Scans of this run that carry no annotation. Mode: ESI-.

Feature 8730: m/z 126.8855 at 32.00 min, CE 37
#mz,RelativeIntensity
126.9050,100

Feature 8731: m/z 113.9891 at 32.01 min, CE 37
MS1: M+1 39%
#mz,RelativeIntensity
62.5557,79
92.4991,100

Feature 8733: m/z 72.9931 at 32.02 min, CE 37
#mz,RelativeIntensity
60.0785,20
72.9932,100

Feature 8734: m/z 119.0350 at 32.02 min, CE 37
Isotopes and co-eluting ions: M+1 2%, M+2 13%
#mz,RelativeIntensity
72.9933,36
75.0086,36
77.9580,14
91.0298,15
119.0358,100

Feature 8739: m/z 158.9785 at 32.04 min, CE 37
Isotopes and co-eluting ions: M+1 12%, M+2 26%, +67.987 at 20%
#mz,RelativeIntensity
50.0012,13
61.8882,12
97.8661,13
102.9890,77
130.9834,100

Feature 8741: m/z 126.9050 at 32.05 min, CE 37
#mz,RelativeIntensity
126.9050,100

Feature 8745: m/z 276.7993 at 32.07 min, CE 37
#mz,RelativeIntensity
126.9051,100
276.7994,97

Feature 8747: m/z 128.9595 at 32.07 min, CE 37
#mz,RelativeIntensity
94.7360,95
96.7772,100
98.2856,96

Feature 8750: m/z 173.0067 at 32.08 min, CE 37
#mz,RelativeIntensity
70.4687,100
75.0088,43
84.1274,10
111.0089,40
142.4803,10
154.9478,15

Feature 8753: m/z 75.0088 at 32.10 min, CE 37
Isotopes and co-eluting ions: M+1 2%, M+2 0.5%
#mz,RelativeIntensity
72.9931,8
75.0087,100

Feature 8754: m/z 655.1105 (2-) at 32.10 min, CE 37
#mz,RelativeIntensity
71.6997,23
74.0245,7
95.1849,8
95.7268,6
122.9004,5
128.0352,32
143.0460,14
150.0167,9
160.0075,10
167.0442,13
179.0450,6
193.0591,7
254.0781,11
272.0886,26
288.0685,9
306.0770,100
316.0531,8
326.0432,39
328.0584,39
382.0125,6
397.6140,7
434.2686,6
486.0640,7
655.1106,36
1091.7004,7

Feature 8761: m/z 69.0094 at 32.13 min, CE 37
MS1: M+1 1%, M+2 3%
#mz,RelativeIntensity
69.0094,100

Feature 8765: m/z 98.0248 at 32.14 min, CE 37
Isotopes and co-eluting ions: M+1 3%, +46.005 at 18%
#mz,RelativeIntensity
61.0692,72
70.8979,63
72.2088,100
92.7474,75
98.0250,80

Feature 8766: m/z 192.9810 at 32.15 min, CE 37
#mz,RelativeIntensity
75.9151,6
111.0090,11
134.9753,76
192.9810,100

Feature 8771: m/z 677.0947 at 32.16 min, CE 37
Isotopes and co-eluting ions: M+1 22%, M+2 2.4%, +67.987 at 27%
#mz,RelativeIntensity
92.0308,7
143.1578,9
150.0168,8
167.0432,14
181.0590,9
187.2209,8
236.0658,14
258.2113,10
294.0732,12
326.0440,79
328.0588,100
350.0978,10

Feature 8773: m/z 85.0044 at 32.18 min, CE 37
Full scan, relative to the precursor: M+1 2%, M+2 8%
#mz,RelativeIntensity
50.2036,1
57.9932,7
72.2292,2
83.2896,1
85.0043,100

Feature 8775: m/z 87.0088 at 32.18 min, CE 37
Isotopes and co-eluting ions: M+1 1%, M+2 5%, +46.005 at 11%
#mz,RelativeIntensity
55.6965,82
87.0089,100

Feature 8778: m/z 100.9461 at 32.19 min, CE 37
#mz,RelativeIntensity
72.3444,1
84.9513,4
100.9462,100

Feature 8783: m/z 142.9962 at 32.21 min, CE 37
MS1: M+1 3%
#mz,RelativeIntensity
54.1245,5
54.7087,5
61.4299,4
63.4223,5
65.8286,5
70.1309,6
75.0088,100
111.2431,5

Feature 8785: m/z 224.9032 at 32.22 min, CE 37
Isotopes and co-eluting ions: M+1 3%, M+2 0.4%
#mz,RelativeIntensity
126.9051,100

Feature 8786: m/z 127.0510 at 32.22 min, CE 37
#mz,RelativeIntensity
126.9050,100

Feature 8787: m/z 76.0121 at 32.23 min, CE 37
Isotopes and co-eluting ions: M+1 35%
#mz,RelativeIntensity
73.3794,7
76.0121,100

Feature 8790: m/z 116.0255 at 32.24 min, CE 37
#mz,RelativeIntensity
60.4726,9
71.9836,12
77.3008,8
89.0147,69
116.0255,100

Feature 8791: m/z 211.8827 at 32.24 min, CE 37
#mz,RelativeIntensity
126.9049,100
211.8829,5

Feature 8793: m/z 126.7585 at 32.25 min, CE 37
#mz,RelativeIntensity
126.9052,100
127.0482,1

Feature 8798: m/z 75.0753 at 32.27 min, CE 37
#mz,RelativeIntensity
72.9932,100

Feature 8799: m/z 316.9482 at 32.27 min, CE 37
#mz,RelativeIntensity
112.9856,67
126.9050,100
213.9608,4

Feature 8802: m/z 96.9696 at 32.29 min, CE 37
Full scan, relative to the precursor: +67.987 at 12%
#mz,RelativeIntensity
69.9700,6
78.9591,100
82.1161,7

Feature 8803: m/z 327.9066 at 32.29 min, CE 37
#mz,RelativeIntensity
58.0800,8
76.7613,7
85.2429,6
91.4772,7
126.9050,100
138.5928,7
157.7715,8
179.4240,7
240.0873,7
316.6097,8

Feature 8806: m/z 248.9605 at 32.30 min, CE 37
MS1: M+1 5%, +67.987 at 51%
#mz,RelativeIntensity
77.9331,5
98.9491,96
112.9859,100
126.9053,11
224.1674,7
224.1877,6

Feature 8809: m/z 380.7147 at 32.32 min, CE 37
#mz,RelativeIntensity
126.9051,100
380.7158,10

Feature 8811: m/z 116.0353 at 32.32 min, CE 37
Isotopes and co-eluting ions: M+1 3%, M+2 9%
#mz,RelativeIntensity
76.9227,10
89.0145,100
116.0343,20

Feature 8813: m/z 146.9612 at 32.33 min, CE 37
#mz,RelativeIntensity
55.8804,81
75.1666,86
81.5308,97
131.5187,100

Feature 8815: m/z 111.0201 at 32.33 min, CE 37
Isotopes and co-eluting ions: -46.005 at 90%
#mz,RelativeIntensity
52.3581,85
56.0788,100
57.5318,83
61.1326,93
106.9134,93
111.0205,91

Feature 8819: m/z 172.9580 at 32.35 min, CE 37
#mz,RelativeIntensity
75.0088,100
154.9474,32

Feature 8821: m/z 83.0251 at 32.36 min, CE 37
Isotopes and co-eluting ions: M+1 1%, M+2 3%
#mz,RelativeIntensity
70.7628,3
72.8943,6
83.0252,100

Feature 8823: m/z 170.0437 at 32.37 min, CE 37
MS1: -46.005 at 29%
#mz,RelativeIntensity
52.1652,6
68.7813,5
102.0562,100
112.0026,6
129.3547,6
141.2185,6

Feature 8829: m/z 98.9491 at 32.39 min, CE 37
#mz,RelativeIntensity
82.9543,4
98.9492,100

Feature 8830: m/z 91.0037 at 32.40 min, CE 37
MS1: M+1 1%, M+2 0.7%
#mz,RelativeIntensity
61.6920,75
72.8118,100
84.7789,66

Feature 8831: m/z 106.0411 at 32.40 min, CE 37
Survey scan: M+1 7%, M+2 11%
#mz,RelativeIntensity
50.8904,8
51.8794,7
65.0144,13
71.8201,7
77.6988,7
106.0412,100

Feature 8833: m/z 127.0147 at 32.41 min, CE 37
#mz,RelativeIntensity
126.9051,100

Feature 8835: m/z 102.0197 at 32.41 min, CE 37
#mz,RelativeIntensity
51.1947,98
80.7285,95
91.4935,97
98.5445,100

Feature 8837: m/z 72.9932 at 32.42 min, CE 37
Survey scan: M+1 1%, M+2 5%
#mz,RelativeIntensity
71.2524,100
72.9932,97

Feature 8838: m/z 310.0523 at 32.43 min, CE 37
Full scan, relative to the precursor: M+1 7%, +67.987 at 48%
#mz,RelativeIntensity
102.0562,100
170.0440,36
174.0776,83
264.9522,17

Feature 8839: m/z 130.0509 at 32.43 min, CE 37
#mz,RelativeIntensity
50.9193,72
50.9931,100
52.0062,79
60.0374,69
60.0642,79
62.9541,86
65.0205,84
78.0431,89
80.8905,78
85.9868,83
88.0408,90
88.0714,91
90.9428,76
94.1134,82

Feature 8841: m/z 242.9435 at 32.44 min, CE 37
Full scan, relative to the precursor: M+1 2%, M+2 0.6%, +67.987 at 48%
#mz,RelativeIntensity
77.0340,4
118.9664,18
146.9613,57
174.9561,100

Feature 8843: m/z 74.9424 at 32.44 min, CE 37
#mz,RelativeIntensity
72.9931,100

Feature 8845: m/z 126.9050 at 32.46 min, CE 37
#mz,RelativeIntensity
126.9052,100

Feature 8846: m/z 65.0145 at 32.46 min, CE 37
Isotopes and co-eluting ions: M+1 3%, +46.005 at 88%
#mz,RelativeIntensity
64.0066,5
65.0145,100

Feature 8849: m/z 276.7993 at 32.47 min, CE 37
#mz,RelativeIntensity
126.9051,100
276.7995,94

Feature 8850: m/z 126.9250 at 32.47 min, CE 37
#mz,RelativeIntensity
126.9052,100
127.0495,1

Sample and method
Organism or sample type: Mus musculus
Mass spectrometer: Thermo Q Exactive Plus Orbitrap
Preparation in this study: Hepatocytes extracted on dry ice with 80:20 methanol:water, dried, reconstituted in acetonitrile:methanol:water; mixed mode HILICpak VT50 2D column, Q Exactive Plus, negative ESI, full MS 65-975 m/z.
Study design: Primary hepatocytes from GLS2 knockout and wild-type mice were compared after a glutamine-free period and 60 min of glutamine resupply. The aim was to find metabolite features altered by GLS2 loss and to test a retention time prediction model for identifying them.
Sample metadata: treatment: 5 mM glutamine resupply after glutamine-free medium; genotype: GLS2 knockout; material: primary hepatocytes; time: 60 min after glutamine
Study: GLS2KO vs WT mouse hepatocytes
